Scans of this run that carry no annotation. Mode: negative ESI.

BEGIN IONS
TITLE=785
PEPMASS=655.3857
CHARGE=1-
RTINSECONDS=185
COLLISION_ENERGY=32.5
59.012 999
92.097 238
92.103 302
143.162 123
580.534 127
626.872 125
END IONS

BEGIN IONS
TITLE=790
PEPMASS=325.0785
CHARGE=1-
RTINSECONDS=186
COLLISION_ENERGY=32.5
50.950 35
92.100 52
155.140 43
177.040 237
273.340 44
293.016 93
309.047 132
325.078 999
END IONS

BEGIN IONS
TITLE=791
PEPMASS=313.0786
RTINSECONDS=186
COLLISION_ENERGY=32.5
51.032 40
74.989 173
91.021 999
92.099 175
127.065 39
129.044 38
END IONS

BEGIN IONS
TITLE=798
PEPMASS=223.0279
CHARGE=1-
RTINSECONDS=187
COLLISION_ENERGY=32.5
63.906 7
67.934 7
74.989 44
92.100 37
93.000 17
149.008 30
168.963 8
206.996 14
223.028 999
END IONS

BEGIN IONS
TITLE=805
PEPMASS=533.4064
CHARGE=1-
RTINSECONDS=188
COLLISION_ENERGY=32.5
54.070 51
59.012 999
92.097 171
92.104 199
97.064 68
219.087 139
387.277 137
426.700 76
433.860 73
457.353 162
473.385 622
END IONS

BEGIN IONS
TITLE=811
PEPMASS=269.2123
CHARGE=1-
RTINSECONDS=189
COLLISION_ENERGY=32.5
59.012 134
159.021 133
219.276 133
239.934 155
269.215 999
END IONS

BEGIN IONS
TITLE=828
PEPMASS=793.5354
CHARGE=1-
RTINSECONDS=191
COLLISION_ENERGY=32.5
59.012 96
61.987 999
94.003 69
95.954 72
115.942 68
253.217 326
254.221 200
255.229 139
256.236 118
257.238 117
END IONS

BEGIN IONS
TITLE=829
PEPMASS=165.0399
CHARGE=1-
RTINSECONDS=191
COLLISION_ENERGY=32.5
74.989 84
91.021 33
93.000 39
121.028 42
149.009 999
165.040 219
END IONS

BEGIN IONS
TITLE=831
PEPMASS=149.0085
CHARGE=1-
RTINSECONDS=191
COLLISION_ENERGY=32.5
55.903 24
74.989 30
84.991 30
88.936 37
92.103 97
119.866 35
149.008 999
END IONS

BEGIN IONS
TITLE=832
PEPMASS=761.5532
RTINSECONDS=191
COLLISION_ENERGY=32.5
61.987 999
78.958 437
92.101 66
168.042 353
687.545 404
END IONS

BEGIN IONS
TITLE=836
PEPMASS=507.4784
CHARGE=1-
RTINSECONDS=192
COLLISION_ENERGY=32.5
84.872 88
92.101 420
96.957 111
138.113 115
160.867 117
251.890 110
314.198 100
473.397 95
507.478 999
END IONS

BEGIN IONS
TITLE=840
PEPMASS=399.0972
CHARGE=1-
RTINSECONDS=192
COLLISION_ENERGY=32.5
89.041 156
177.040 279
251.060 999
273.151 30
367.035 41
END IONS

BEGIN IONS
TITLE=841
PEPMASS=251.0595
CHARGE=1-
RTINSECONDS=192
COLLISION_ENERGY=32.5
73.992 42
92.098 83
92.104 78
131.926 40
251.060 999
END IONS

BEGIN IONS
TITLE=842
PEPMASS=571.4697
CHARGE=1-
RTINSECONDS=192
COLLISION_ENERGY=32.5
59.012 98
61.987 999
92.100 323
389.295 74
END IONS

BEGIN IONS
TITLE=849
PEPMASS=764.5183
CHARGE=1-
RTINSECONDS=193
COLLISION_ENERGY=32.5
59.012 196
61.987 53
78.958 132
92.099 82
140.011 147
168.043 40
196.038 82
227.201 645
255.233 999
259.244 68
281.249 679
283.265 85
285.261 39
301.218 91
303.233 934
329.249 271
452.280 30
690.509 57
END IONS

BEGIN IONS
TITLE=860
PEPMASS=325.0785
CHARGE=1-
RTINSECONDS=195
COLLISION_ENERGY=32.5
92.099 368
177.040 306
308.964 187
325.078 999
END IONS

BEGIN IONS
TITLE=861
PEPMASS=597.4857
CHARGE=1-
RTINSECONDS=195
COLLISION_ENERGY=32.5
52.432 195
52.544 195
61.987 999
92.098 579
107.184 214
341.770 249
END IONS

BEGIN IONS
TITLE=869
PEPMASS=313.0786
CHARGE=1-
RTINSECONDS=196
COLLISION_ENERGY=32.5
74.989 148
91.021 999
92.098 36
92.999 44
END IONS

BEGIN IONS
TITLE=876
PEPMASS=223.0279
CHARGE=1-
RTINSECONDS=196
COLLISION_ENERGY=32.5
53.014 7
74.989 35
92.101 42
149.009 29
206.996 14
213.134 8
219.177 8
223.028 999
END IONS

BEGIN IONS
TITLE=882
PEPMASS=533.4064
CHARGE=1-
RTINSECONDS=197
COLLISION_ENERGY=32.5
59.012 999
92.099 300
219.088 97
224.134 51
387.276 152
457.354 135
473.385 725
END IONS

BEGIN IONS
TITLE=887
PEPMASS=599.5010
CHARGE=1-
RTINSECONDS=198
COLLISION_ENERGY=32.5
61.987 999
END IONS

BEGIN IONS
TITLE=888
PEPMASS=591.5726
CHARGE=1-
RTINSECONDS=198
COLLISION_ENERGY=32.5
81.889 96
92.100 375
330.755 105
411.962 135
576.064 105
591.573 999
END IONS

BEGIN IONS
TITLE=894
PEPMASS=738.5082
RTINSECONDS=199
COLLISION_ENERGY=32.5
59.012 118
78.958 165
92.101 461
102.891 118
161.138 132
255.233 776
303.233 999
305.242 173
365.661 126
723.886 131
END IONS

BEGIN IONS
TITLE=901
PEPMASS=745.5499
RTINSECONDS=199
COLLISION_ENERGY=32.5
61.988 89
92.102 311
206.994 93
255.233 224
281.249 809
282.253 999
283.257 330
509.655 101
END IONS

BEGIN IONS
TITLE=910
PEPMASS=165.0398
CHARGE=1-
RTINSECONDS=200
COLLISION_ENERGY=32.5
74.989 86
149.008 999
165.040 177
END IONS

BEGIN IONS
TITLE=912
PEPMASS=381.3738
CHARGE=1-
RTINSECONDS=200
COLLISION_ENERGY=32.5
256.795 148
262.766 144
381.378 999
END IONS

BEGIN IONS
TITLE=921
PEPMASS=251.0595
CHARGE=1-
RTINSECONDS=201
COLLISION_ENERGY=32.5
63.890 38
65.069 53
92.099 163
92.105 49
118.030 45
189.775 48
192.024 47
204.934 52
251.060 999
END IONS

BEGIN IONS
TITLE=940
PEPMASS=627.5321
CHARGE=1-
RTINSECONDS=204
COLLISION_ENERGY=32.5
59.012 51
61.987 999
92.100 52
END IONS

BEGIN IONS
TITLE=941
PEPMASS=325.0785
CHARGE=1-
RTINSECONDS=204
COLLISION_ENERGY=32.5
89.909 169
92.098 501
177.040 479
179.929 165
293.016 260
325.078 999
END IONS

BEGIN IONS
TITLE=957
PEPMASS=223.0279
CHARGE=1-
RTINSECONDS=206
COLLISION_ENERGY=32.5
74.989 39
92.103 17
103.858 11
124.077 11
149.008 21
163.862 13
209.786 13
223.028 999
END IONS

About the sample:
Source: Homo sapiens
Instrument: Thermo Q Exactive Orbitrap
Strain: A375
Material: melanoma cells
Method: negative ion mode, C18 reversed phase
Extract: methanol
Sample: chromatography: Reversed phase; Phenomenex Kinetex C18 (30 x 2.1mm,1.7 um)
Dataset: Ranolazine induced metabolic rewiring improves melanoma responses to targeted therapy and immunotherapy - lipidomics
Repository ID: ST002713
